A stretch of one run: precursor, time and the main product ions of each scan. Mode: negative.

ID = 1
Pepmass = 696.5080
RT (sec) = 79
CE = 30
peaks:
- 696.5114, 999
- 669.5004, 848
- 614.4599, 20
END

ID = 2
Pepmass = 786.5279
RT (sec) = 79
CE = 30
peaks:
- 786.5333, 999
- 750.5572, 289
- 748.5363, 14
- 784.0433, 10
- 597.4514, 10
- 726.5366, 9
- 570.4930, 9
END

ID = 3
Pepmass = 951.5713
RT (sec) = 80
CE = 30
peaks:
- 951.5762, 999
- 919.5485, 129
- 863.4911, 35
- 722.4247, 6
END

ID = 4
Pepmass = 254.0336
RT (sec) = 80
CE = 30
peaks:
- 254.0297, 999
- 65.9987, 691
- 154.0210, 639
- 136.9936, 472
- 80.9631, 463
- 59.0154, 310
- 112.0398, 237
- 41.9994, 174
- 120.0424, 147
- 57.0364, 135
- 98.0221, 133
- 61.9869, 106
- 79.9587, 60
- 111.0493, 47
END

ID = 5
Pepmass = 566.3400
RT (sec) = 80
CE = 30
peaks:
- 566.3456, 999
- 423.2835, 69
- 377.2409, 58
- 283.2640, 55
- 126.0560, 32
- 405.2785, 29
- 152.9931, 23
- 252.1129, 14
- 282.0355, 12
- 300.0601, 11
- 451.3147, 11
- 275.2037, 11
- 564.5452, 9
- 78.9579, 9
- 437.2804, 8
- 377.2634, 8
- 127.0590, 7
- 251.1126, 6
- 377.2798, 5
END

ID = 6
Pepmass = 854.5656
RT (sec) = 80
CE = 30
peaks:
- 780.5880, 999
- 736.5324, 786
- 117.0188, 424
- 854.5532, 181
- 736.5818, 115
- 777.5703, 60
- 736.2258, 58
- 780.5457, 53
- 580.3351, 51
- 89.0252, 46
- 804.5741, 36
- 119.0367, 35
- 331.2645, 31
- 372.0670, 25
- 736.6122, 23
END

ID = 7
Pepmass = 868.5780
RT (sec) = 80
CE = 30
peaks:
- 750.5553, 999
- 117.0192, 417
- 868.5775, 341
- 89.0234, 82
- 570.4913, 23
END

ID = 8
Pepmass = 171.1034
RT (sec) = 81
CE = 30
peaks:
- 96.9618, 999
- 59.0174, 102
END

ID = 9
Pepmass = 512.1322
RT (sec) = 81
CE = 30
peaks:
- 276.2044, 999
- 275.2000, 635
- 324.1137, 258
- 275.2175, 185
- 253.0885, 152
- 180.0261, 128
- 297.0829, 124
- 252.0486, 101
- 323.1254, 86
- 253.1000, 76
- 178.0500, 64
- 148.0088, 58
- 143.0405, 57
- 61.9922, 50
- 180.0333, 43
- 151.9970, 39
END

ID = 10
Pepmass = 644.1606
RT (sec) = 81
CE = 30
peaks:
- 148.0090, 999
- 196.0570, 934
- 240.0481, 636
- 532.1788, 474
END

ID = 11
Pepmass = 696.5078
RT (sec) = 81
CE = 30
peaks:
- 669.4982, 999
- 696.5054, 919
- 614.4654, 43
- 669.5922, 30
END

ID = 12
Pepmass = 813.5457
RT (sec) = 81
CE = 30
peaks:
- 61.9887, 999
- 813.5477, 369
- 696.5137, 112
- 753.5627, 109
- 750.5240, 42
- 739.5078, 35
END

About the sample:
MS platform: ABI Sciex 6600 TripleTOF
Sample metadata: run type: pooled QC; method: HILIC, negative mode; sample source: holobiont; material: Holobiont; chromatography: HILIC; ACQUITY UPLC BEH Amide (100 x 2.1mm,1.7um)
Dataset: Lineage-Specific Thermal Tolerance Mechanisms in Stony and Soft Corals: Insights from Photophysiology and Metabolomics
